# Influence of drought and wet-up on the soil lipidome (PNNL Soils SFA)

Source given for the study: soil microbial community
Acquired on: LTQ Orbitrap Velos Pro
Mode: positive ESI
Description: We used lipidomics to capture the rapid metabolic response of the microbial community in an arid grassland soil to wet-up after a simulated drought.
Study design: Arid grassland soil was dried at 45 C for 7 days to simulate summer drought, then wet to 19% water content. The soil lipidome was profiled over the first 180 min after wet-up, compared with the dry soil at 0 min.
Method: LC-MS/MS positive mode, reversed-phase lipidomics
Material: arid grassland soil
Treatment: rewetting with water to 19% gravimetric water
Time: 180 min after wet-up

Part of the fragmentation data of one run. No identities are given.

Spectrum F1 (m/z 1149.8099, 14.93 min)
559.3586 = 5%, 610.6261 = 10%, 627.5957 = 8%, 628.5263 = 13%, 637.5327 = 6%, 653.7723 = 6%, 750.6512 = 5%, 930.9003 = 7%, 1011.9515 = 7%, 1018.9066 = 6%, 1056.2000 = 8%, 1081.9059 = 10%, 1095.8441 = 6%, 1105.6611 = 7%, 1114.1499 = 11%, 1117.7876 = 7%, 1131.9962 = 100%, 1132.9454 = 6%

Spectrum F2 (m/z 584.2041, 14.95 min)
236.9969 = 16%, 238.0350 = 7%, 239.0070 = 11%, 373.0803 = 5%, 534.3618 = 10%, 535.1587 = 100%, 565.5507 = 5%, 566.6042 = 7%

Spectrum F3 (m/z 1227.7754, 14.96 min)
536.3854 = 12%, 692.6609 = 4%, 698.5208 = 3%, 713.5182 = 13%, 826.5642 = 58%, 839.5637 = 20%, 861.5863 = 4%, 952.7329 = 74%, 989.8317 = 3%, 1099.6948 = 100%, 1209.9050 = 21%

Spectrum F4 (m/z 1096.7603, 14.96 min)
592.4912 = 5%, 625.4843 = 5%, 643.4639 = 48%, 647.4727 = 4%, 661.4749 = 100%, 679.5160 = 4%, 931.7000 = 4%, 1078.9407 = 26%

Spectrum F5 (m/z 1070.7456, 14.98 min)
578.4566 = 4%, 611.4195 = 5%, 629.4263 = 37%, 647.4409 = 100%, 661.4487 = 7%, 905.7657 = 5%, 1052.7593 = 30%

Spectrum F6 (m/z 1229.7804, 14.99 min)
537.5626 = 5%, 538.5064 = 7%, 693.7195 = 5%, 714.4968 = 9%, 826.5236 = 7%, 827.6921 = 26%, 828.6110 = 34%, 839.7587 = 5%, 840.6097 = 14%, 841.6697 = 8%, 952.4366 = 6%, 953.7064 = 40%, 954.7257 = 57%, 1100.6348 = 27%, 1101.8472 = 100%, 1194.1412 = 4%, 1210.9891 = 4%, 1212.0597 = 54%

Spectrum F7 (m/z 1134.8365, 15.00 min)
1117.0303 = 100%

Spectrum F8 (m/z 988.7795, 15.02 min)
143.0702 = 2%, 988.7771 = 100%

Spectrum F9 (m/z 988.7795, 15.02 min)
698.7233 = 35%, 970.8868 = 100%

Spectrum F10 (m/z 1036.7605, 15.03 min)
558.4257 = 5%, 591.4737 = 4%, 609.4733 = 38%, 627.5068 = 100%, 887.8754 = 4%, 905.7840 = 6%, 1018.8552 = 33%

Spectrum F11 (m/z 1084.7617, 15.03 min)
592.3588 = 4%, 643.4185 = 28%, 657.3542 = 15%, 661.4459 = 100%, 671.5054 = 12%, 675.4188 = 44%, 679.4545 = 4%, 689.5516 = 15%, 919.8402 = 7%, 1048.9319 = 9%, 1066.8514 = 53%, 1067.6360 = 4%

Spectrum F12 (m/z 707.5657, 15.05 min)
227.0911 = 5%, 245.1368 = 20%, 358.2448 = 15%, 463.4026 = 14%, 576.4814 = 21%, 594.4811 = 100%, 688.7947 = 4%, 689.6266 = 16%
